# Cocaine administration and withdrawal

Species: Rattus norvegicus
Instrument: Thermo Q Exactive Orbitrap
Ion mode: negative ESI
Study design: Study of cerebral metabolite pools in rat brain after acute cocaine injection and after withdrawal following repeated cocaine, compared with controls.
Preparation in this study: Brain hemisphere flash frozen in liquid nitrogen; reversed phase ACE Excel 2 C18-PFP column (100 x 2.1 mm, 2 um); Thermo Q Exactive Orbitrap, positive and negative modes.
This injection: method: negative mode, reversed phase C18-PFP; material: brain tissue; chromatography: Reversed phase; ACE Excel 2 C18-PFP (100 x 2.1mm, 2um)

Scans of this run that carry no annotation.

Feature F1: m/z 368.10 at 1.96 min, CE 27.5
strong (>30%): 164.03 259.09 351.14
medium (5-30%): 146.91 165.15 202.98 287.10 323.05 324.17 346.91 360.08
weak (<5%): 153.87 165.97 167.08 172.03 198.96 200.10 206.06 216.23 237.18 239.01 241.08 254.24 258.40 283.05 295.17 296.96 306.12 307.37 325.26 333.99 335.20 338.33 339.13 350.07 351.95

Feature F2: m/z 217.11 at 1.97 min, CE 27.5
strong (>30%): 136.98
medium (5-30%): 79.96 80.83 138.03 217.05
weak (<5%): 96.94

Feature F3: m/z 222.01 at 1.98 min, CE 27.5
strong (>30%): 178.04

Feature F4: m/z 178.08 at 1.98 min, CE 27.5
strong (>30%): 177.98
medium (5-30%): 57.92
weak (<5%): 119.05 136.07

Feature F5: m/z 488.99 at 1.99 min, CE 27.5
strong (>30%): 178.02 222.07
weak (<5%): 164.11 444.00 445.11 470.28

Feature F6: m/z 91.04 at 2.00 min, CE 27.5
strong (>30%): 91.03
medium (5-30%): 59.02 70.99
weak (<5%): 88.82

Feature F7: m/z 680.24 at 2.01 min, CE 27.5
strong (>30%): 485.07
medium (5-30%): 194.14 221.04 340.71 383.16 407.15 486.15
weak (<5%): 222.04 280.89 287.04 305.16 322.96 341.66 346.82 368.28 369.11 384.08 408.24 425.13 449.37 499.27 562.40 620.37 635.06 636.05 637.40 658.45 661.12 662.00

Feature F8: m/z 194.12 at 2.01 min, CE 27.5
strong (>30%): 148.96 179.01 193.98
medium (5-30%): 120.95 150.00 166.03
weak (<5%): 121.83 122.89 139.05 150.96 164.01 175.22 175.94 179.95

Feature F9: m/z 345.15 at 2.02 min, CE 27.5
strong (>30%): 265.07
medium (5-30%): 263.11 264.36 266.10
weak (<5%): 206.11

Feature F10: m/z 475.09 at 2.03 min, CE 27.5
strong (>30%): 253.14
weak (<5%): 457.08

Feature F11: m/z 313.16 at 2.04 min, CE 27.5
strong (>30%): 233.06
medium (5-30%): 234.10 267.99
weak (<5%): 95.91

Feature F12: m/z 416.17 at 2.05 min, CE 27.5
strong (>30%): 292.11 336.15 399.05
medium (5-30%): 223.08 354.17 372.21 381.16 398.03
weak (<5%): 148.05 162.02 192.08 205.05 206.11 276.96 293.13 310.08 311.15 335.01 337.14 355.15 371.47 373.25 382.23 400.13
